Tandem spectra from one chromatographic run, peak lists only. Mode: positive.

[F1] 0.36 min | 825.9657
strong (>30%): 825.973
medium (5-30%): 111.975 213.146 245.894 255.932 260.291 265.904 335.905 337.896 402.910 469.967 470.909 541.915 561.933 581.943 583.942 641.488 693.953 695.943 822.001 822.078 823.521

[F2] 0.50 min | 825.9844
strong (>30%): 825.972
medium (5-30%): 209.152 245.893 250.917 315.892 319.928 337.900 381.189 456.712 581.934 611.144 674.186 678.624 689.935 689.998 693.959 726.717 757.962 811.199 817.220 823.732 824.372

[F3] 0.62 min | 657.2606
strong (>30%): 268.978 343.030 361.045 437.074
medium (5-30%): 167.006 204.908 250.966 251.972 269.974 315.002 319.796 344.033 379.048 385.073 407.020 439.073 480.118 521.164 572.847 579.211 621.922 653.452

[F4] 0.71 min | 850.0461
strong (>30%): 808.003 850.050
medium (5-30%): 155.980 161.976 169.957 236.960 297.159 324.386 328.981 340.160 344.089 355.217 373.000 403.992 411.943 543.956 563.970 583.983 589.105 675.978 676.997 809.021

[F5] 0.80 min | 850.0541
strong (>30%): 808.000 850.050
medium (5-30%): 283.261 287.023 312.950 340.949 479.026 486.120 495.047 495.081 496.074 611.658 621.208 635.166 675.198 694.037 742.328 757.289 786.972 809.009 809.992 847.937

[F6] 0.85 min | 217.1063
strong (>30%): 217.105
medium (5-30%): 97.965 118.920 120.963 128.983 141.960 196.168 201.186 215.090

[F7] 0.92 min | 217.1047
strong (>30%): 217.107
medium (5-30%): 110.974 114.069 125.996 127.072 128.951 135.001 141.091 141.943 141.959 144.057 154.998 159.972 160.982 172.976 175.979 176.105 177.007 177.982 189.107 199.065 215.094

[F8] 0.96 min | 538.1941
strong (>30%): 359.063 360.062
medium (5-30%): 195.066 211.002 226.066 242.906 250.966 254.169 267.005 325.186 328.015 343.002 343.028 344.034 361.065 362.049 401.115 402.114 403.101 439.080 480.477 498.497

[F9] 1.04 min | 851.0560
strong (>30%): 807.999
medium (5-30%): 111.935 227.093 272.076 360.775 444.058 480.063 491.893 495.064 515.559 537.122 607.498 675.048 675.981 691.242 712.036 728.294 791.845 809.005 821.547 847.917 851.055

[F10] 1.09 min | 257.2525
strong (>30%): 237.184 239.152 254.952 257.249
medium (5-30%): 93.917 97.878 99.118 99.878 114.143 139.110 159.927 173.062 178.952 193.973 195.914 220.215 229.080 232.035 236.941 240.254 241.028 255.223

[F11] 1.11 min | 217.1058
strong (>30%): 217.107
medium (5-30%): 121.044 125.987 143.075 143.111 145.969 155.005 158.948 166.901 174.996 179.117 183.011 185.987 191.940 192.964 193.954 194.947 196.018 197.147 198.958 199.180 215.101

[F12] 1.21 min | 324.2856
strong (>30%): 265.254 283.263 285.279
medium (5-30%): 93.069 140.086 162.805 185.852 189.969 227.199 241.143 247.100 247.250 249.878 251.080 264.020 266.263 285.065 286.295 287.296 288.082 297.883 311.250

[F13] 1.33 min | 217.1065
strong (>30%): 217.105
medium (5-30%): 104.948 113.963 121.956 125.060 135.948 142.092 146.963 159.068 161.971 167.884 174.053 187.058 197.052 197.955

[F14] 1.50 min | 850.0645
strong (>30%): 808.006 809.004
medium (5-30%): 211.057 315.245 331.956 334.171 479.026 486.017 497.058 499.176 513.069 543.958 589.087 597.130 660.252 675.979 697.531 718.680 746.849 752.807 820.966 830.344

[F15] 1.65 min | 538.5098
strong (>30%): 359.064 360.065
medium (5-30%): 211.064 258.158 265.019 316.002 319.056 328.000 329.046 344.027 345.023 361.060 366.758 377.072 377.122 401.099 403.105 454.984 468.089 507.494 510.011 522.183

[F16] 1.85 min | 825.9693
strong (>30%): 825.968
medium (5-30%): 284.058 337.206 354.782 355.206 454.373 529.595 543.063 546.257 548.071 557.067 558.692 581.918 621.064 656.022 720.174 731.346 770.079 774.700 804.234 809.313 823.045

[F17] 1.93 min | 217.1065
strong (>30%): 217.106
medium (5-30%): 90.020 95.085 96.965 97.101 99.900 131.003 155.003 155.114 158.975 159.967 160.975 178.965 180.049 181.153 183.910 185.985 189.090 193.901 200.141
weak (<5%): 202.863

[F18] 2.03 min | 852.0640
strong (>30%): 808.001 850.054
medium (5-30%): 166.100 227.084 339.218 413.988 451.503 463.093 537.137 563.970 588.028 594.775 655.976 662.457 715.239 723.963 756.884 793.463 809.008 810.029 826.240 840.583

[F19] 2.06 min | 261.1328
strong (>30%): 261.131
medium (5-30%): 85.938 128.956 133.104 136.011 143.869 147.854 183.078 219.936 225.030 236.939 240.905 256.002 258.925 259.105
weak (<5%): 185.898 186.813 237.104

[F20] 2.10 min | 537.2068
strong (>30%): 359.063
medium (5-30%): 211.051 248.246 265.019 266.996 268.983 285.008 316.997 317.921 337.795 338.834 343.042 344.030 360.064 361.060 402.112 419.787 430.136 444.779 480.477 520.507 529.435

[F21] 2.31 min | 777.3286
strong (>30%): 153.072 405.012 406.012 421.043 422.045 463.089 493.319 506.132 515.084 516.081
medium (5-30%): 345.009 423.039 439.045 457.055 464.092 465.090 467.074 505.135 557.116 565.223 643.217 693.992

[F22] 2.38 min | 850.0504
strong (>30%): 808.001 809.007 850.052
medium (5-30%): 211.060 356.196 413.276 419.168 480.023 495.060 503.942 569.126 582.158 583.099 603.441 632.132 649.594 721.188 747.517 750.849 794.780 803.202 837.133

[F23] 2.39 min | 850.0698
strong (>30%): 808.003 809.007
medium (5-30%): 125.004 211.066 228.092 400.705 495.055 522.047 556.438 565.341 566.169 576.199 590.103 674.201 676.356 677.024 686.335 710.916 749.460 771.509 809.981 814.680

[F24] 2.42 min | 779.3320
strong (>30%): 153.071 229.079 346.997 387.002 405.011 407.009 421.043 422.040 439.055 463.091 464.092 515.083
medium (5-30%): 112.057 139.973 154.078 254.959 281.949 435.702 440.001 465.094 505.133 736.048

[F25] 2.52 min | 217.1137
strong (>30%): 110.089 156.863 159.922 169.056 182.011 182.941 185.051 189.799 194.972 195.937 197.055 200.000 215.095 215.129

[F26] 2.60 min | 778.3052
strong (>30%): 405.010 407.013 421.043 422.044 463.093 515.079
medium (5-30%): 153.070 252.981 345.008 369.039 406.012 421.085 439.059 464.088 505.132 516.081 517.083 558.509 599.177 641.238 642.239 694.001

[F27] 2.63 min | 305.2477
strong (>30%): 109.102 151.011 159.844 206.817 211.069 222.985 227.996 230.913 234.030 244.898 263.012 264.088 268.003 270.088 272.115 274.700 287.168 297.087 303.131
medium (5-30%): 245.888

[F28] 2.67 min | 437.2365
strong (>30%): 437.238
medium (5-30%): 152.063 211.969 225.164 252.260 253.051 256.075 268.980 269.066 278.103 285.011 287.846 297.121 337.184 342.067 378.196 378.227 379.185 396.203 397.145 423.667 433.774

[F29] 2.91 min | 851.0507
strong (>30%): 808.004
medium (5-30%): 194.034 229.076 342.755 343.927 351.832 435.876 487.289 495.068 497.071 519.020 538.104 540.133 559.191 566.585 589.092 589.125 634.064 664.255 809.006 827.338 851.054

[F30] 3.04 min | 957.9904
strong (>30%): 169.103 212.107 241.072 419.286 532.060 546.178 592.904 681.627 769.461 815.623 825.983 880.622 881.062 882.373 889.371 890.658 903.604 911.934 917.576 919.928 954.881 958.000

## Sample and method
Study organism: Homo sapiens
Acquired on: maXis
Preparation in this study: Skin swab extracts analysed by LC-MS/MS on a Bruker maXis qTOF; reference samples (standards, microbial cultures) run in the same way.
Study: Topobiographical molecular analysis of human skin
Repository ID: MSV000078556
